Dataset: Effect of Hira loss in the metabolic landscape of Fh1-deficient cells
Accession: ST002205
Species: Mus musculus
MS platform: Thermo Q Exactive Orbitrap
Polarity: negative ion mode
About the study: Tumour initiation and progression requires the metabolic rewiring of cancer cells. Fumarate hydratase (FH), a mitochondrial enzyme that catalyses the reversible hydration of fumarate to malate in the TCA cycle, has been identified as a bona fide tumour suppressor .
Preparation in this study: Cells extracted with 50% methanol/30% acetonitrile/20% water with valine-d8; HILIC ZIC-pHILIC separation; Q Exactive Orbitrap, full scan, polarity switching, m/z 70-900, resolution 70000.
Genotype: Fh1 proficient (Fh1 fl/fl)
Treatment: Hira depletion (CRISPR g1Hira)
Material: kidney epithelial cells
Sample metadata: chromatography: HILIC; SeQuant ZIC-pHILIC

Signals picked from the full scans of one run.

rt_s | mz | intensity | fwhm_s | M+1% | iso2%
402 | 134.895 | 1.1e6 | 15 | - | -
402 | 170.834 | 3.4e5 | 35 | - | -
402 | 311.114 | 2.9e5 | 38 | - | -
402 | 245.067 | 9.8e4 | 43 | - | -
402 | 271.119 | 8.9e4 | 24 | - | -
403 | 229.072 | 3.1e5 | 46 | - | -
403 | 71.014 | 2.1e5 | 13 | - | -
403 | 180.840 | 1.8e5 | 34 | - | -
403 | 120.067 | 1.1e5 | 14 | - | -
403 | 174.829 | 8.4e4 | 15 | - | -
404 | 308.058 | 1.1e5 | 29 | - | -
404 | 242.052 | 1.1e5 | 23 | - | -
404 | 308.116 | 9.2e4 | 13 | - | -
406 | 134.865 | 8.7e5 | 51 | - | -
406 | 256.060 | 3.0e5 | 17 | - | -
406 | 178.840 | 1.3e5 | 17 | - | -
406 | 135.895 | 1.3e5 | 46 | - | -
406 | 322.083 | 9.9e4 | 24 | - | -
407 | 293.069 | 2.1e5 | 20 | - | -
407 | 261.056 | 1.6e5 | 24 | - | -
407 | 259.083 | 1.5e5 | 25 | - | -
407 | 125.025 | 1.1e5 | 23 | - | -
407 | 459.143 | 1.0e5 | 21 | - | -
407 | 668.234 | 9.5e4 | 10 | - | -
408 | 323.080 | 4.4e5 | 20 | - | -
408 | 293.011 | 2.7e5 | 23 | - | -
408 | 215.018 | 2.0e5 | 22 | - | -
408 | 515.105 | 1.5e5 | 22 | - | -
408 | 258.057 | 1.2e5 | 14 | - | -
408 | 91.778 | 1.1e5 | 14 | - | -
408 | 307.085 | 8.4e4 | 10 | - | -
409 | 152.872 | 2.6e5 | 46 | - | -
409 | 397.117 | 1.2e5 | 12 | - | -
410 | 149.046 | 2.2e5 | 22 | - | -
410 | 295.008 | 9.7e4 | 22 | - | -
410 | 404.189 | 9.6e4 | 18 | - | -
411 | 134.895 | 1.1e6 | 29 | - | -
411 | 212.024 | 3.2e5 | 34 | - | -
411 | 176.844 | 3.0e5 | 31 | - | -
411 | 548.061 | 1.6e5 | 9 | - | -
411 | 215.014 | 1.6e5 | 14 | - | -
411 | 279.040 | 1.3e5 | 14 | - | -
412 | 113.025 | 5.8e5 | 15 | - | -
412 | 136.892 | 3.7e5 | 43 | - | -
412 | 215.047 | 2.2e5 | 24 | - | -
412 | 555.156 | 1.2e5 | 9 | - | -
412 | 317.125 | 1.0e5 | 17 | - | -
414 | 245.044 | 7.5e5 | 29 | - | -
414 | 471.080 | 4.7e5 | 20 | 25 | -
414 | 438.986 | 3.7e5 | 25 | 25 | -
414 | 71.014 | 3.1e5 | 14 | - | -
414 | 549.058 | 2.9e5 | 17 | 29 | -
414 | 296.115 | 2.2e5 | 36 | - | -
414 | 422.160 | 1.8e5 | 35 | - | -
414 | 507.057 | 1.5e5 | 16 | - | -
414 | 445.084 | 1.2e5 | 15 | - | -
415 | 360.131 | 3.2e5 | 16 | - | -
415 | 178.844 | 2.6e5 | 25 | - | -
415 | 284.034 | 2.2e5 | 16 | - | -
415 | 205.083 | 1.9e5 | 34 | - | -
415 | 312.146 | 9.1e4 | 14 | - | -
416 | 360.012 | 9.0e5 | 22 | - | -
416 | 162.041 | 3.7e5 | 27 | - | -
416 | 470.084 | 2.7e5 | 16 | - | -
416 | 247.041 | 2.3e5 | 17 | - | -
416 | 217.022 | 1.7e5 | 20 | - | -
416 | 294.180 | 1.3e5 | 49 | - | -
416 | 396.985 | 1.1e5 | 7 | - | -
416 | 437.989 | 1.1e5 | 12 | - | -
416 | 327.109 | 1.1e5 | 25 | - | -
416 | 403.083 | 1.1e5 | 12 | - | -
416 | 285.099 | 8.3e4 | 18 | - | -
417 | 215.023 | 6.8e5 | 23 | - | -
417 | 310.130 | 3.0e5 | 37 | - | -
417 | 217.019 | 2.5e5 | 22 | - | -
417 | 204.056 | 1.7e5 | 18 | - | -
417 | 187.042 | 9.2e4 | 20 | - | -
417 | 90.028 | 8.5e4 | 25 | - | -
418 | 457.146 | 2.5e5 | 46 | - | -
418 | 216.088 | 1.6e5 | 43 | - | -
418 | 420.182 | 1.2e5 | 21 | - | -
418 | 182.071 | 1.1e5 | 16 | - | -
418 | 215.116 | 1.1e5 | 22 | - | -
418 | 344.151 | 1.0e5 | 12 | - | -
418 | 265.020 | 9.5e4 | 5 | - | -
418 | 126.056 | 8.8e4 | 12 | - | -
419 | 318.011 | 7.5e5 | 22 | - | -
419 | 293.177 | 6.5e5 | 67 | - | -
419 | 205.053 | 4.9e5 | 21 | - | -
419 | 354.033 | 4.1e5 | 18 | - | -
419 | 329.153 | 3.5e5 | 29 | - | -
419 | 180.060 | 3.1e5 | 5 | - | -
419 | 451.111 | 2.1e5 | 24 | - | -
419 | 154.869 | 2.0e5 | 35 | - | -
419 | 273.102 | 1.9e5 | 18 | - | -
419 | 419.012 | 1.9e5 | 43 | - | -
419 | 232.094 | 1.5e5 | 20 | - | -
419 | 331.150 | 1.4e5 | 20 | - | -
419 | 244.120 | 1.3e5 | 37 | - | -
419 | 279.099 | 1.3e5 | 27 | - | -
